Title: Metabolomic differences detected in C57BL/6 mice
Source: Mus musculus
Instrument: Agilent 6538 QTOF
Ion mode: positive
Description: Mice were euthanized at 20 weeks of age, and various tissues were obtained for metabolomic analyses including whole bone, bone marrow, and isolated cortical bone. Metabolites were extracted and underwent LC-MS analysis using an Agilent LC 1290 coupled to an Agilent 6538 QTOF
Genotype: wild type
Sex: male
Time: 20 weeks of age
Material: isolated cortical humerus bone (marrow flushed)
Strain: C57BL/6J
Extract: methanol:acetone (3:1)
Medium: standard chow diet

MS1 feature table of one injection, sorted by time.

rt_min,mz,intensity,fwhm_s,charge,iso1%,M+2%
22.05,760.755,1.4e3,16,-,-,-
22.07,590.809,3.3e3,7,-,-,-
22.07,393.833,2.0e3,20,-,-,-
22.07,269.860,1.6e3,20,-,-,-
22.07,193.159,1.6e3,31,-,-,-
22.07,114.088,1.6e3,37,-,-,-
22.07,565.788,1.4e3,20,-,-,-
22.07,592.806,1.4e3,15,-,-,-
22.10,437.183,1.0e4,11,-,-,-
22.10,277.917,7.3e3,15,-,-,-
22.10,335.872,6.4e3,18,-,-,-
22.10,362.890,6.0e3,7,-,-,-
22.10,250.900,4.8e3,18,-,-,-
22.10,505.829,4.5e3,14,-,-,-
22.10,308.859,2.6e3,11,-,-,-
22.10,648.760,2.4e3,18,-,-,-
22.10,338.337,1.9e3,54,-,-,-
22.10,439.812,1.9e3,16,-,-,-
22.10,215.083,1.9e3,35,-,-,-
22.10,480.803,1.8e3,10,-,-,-
22.10,733.737,1.6e3,12,-,-,-
22.10,422.846,1.6e3,15,-,-,-
22.10,650.763,1.5e3,16,-,-,-
22.10,354.840,1.4e3,19,-,-,-
22.12,297.164,1.9e3,12,-,-,-
22.12,223.878,1.8e3,16,-,-,-
22.12,252.893,1.8e3,22,-,-,-
22.14,147.087,1.2e4,30,-,-,-
22.14,132.071,2.3e3,10,-,-,-
22.14,153.120,2.3e3,7,-,-,-
22.14,116.102,1.6e3,7,-,-,-
22.14,345.902,1.4e3,26,-,-,-
22.16,175.118,3.5e3,33,-,-,-
22.16,158.066,2.4e3,23,-,-,-
22.19,102.123,6.9e3,10,-,-,-
22.19,169.983,3.4e3,20,-,-,-
22.19,172.089,1.8e3,42,-,-,-
22.19,189.134,1.4e3,18,-,-,-
22.19,413.891,1.4e3,20,-,-,-
22.21,133.072,2.6e3,20,-,-,-
22.23,174.143,4.3e3,45,-,-,-
22.23,260.925,2.1e3,16,-,-,-
22.23,386.873,1.6e3,41,-,-,-
22.23,291.110,1.4e3,29,-,-,-
22.25,132.075,2.2e3,35,-,-,-
22.25,355.279,1.4e3,7,-,-,-
22.28,217.097,1.0e4,23,-,-,-
22.28,233.911,1.8e3,12,-,-,-
22.28,165.135,1.4e3,33,-,-,-
22.30,118.120,8.5e3,116,-,-,-
22.30,161.101,3.0e3,14,-,-,-
22.30,104.954,2.3e3,8,-,-,-
22.30,453.157,2.2e3,16,-,-,-
22.30,180.147,2.2e3,16,-,-,-
22.30,110.056,1.8e3,16,-,-,-
22.32,206.890,2.0e3,72,-,-,-
22.32,460.262,1.5e3,35,-,-,-
22.35,437.183,1.2e4,20,-,-,-
22.35,198.125,4.8e3,12,-,-,-
22.35,231.053,1.9e3,23,-,-,-
22.35,128.952,1.9e3,10,-,-,-
22.35,251.148,1.5e3,12,-,-,-
22.37,464.892,2.0e3,22,-,-,-
22.39,282.271,2.0e3,37,-,-,-
22.39,399.305,1.5e3,42,-,-,-
22.39,523.597,1.5e3,14,-,-,-
22.41,184.883,7.7e3,45,1,15,-
22.41,289.119,2.9e3,65,-,-,-
22.41,551.624,2.7e3,46,-,-,-
22.41,116.102,2.2e3,11,-,-,-
22.41,332.325,1.7e3,44,-,-,-
22.44,438.194,2.9e3,25,-,-,-
22.44,259.108,2.5e3,65,-,-,-
22.44,557.874,1.9e3,14,-,-,-
22.44,385.287,1.4e3,20,-,-,-
22.44,303.135,1.4e3,25,-,-,-
22.44,449.352,1.4e3,97,-,-,-
22.46,284.326,1.3e4,54,-,-,-
22.46,438.187,3.0e3,42,-,-,-
22.46,437.867,3.0e3,37,-,-,-
22.46,828.802,1.6e3,10,-,-,-
22.46,523.589,1.4e3,12,-,-,-
22.48,198.125,5.6e3,79,-,-,-
22.48,369.880,2.3e3,40,-,-,-
22.48,430.382,1.5e3,78,-,-,-
22.48,269.991,1.4e3,12,-,-,-
22.50,146.978,3.1e3,14,-,-,-
22.50,641.833,2.2e3,8,-,-,-
22.50,199.125,1.4e3,19,-,-,-
22.53,550.620,5.5e3,52,-,-,-
22.53,298.971,1.9e3,7,-,-,-
22.53,666.822,1.7e3,14,-,-,-
22.53,761.829,1.7e3,8,-,-,-
22.53,598.833,1.6e3,5,-,-,-
22.53,191.024,1.4e3,12,-,-,-
22.55,200.950,1.0e4,12,-,-,-
22.55,320.855,1.6e3,23,-,-,-
22.55,298.022,1.6e3,15,-,-,-
22.57,573.840,2.9e3,45,-,-,-
22.57,505.852,2.5e3,33,-,-,-
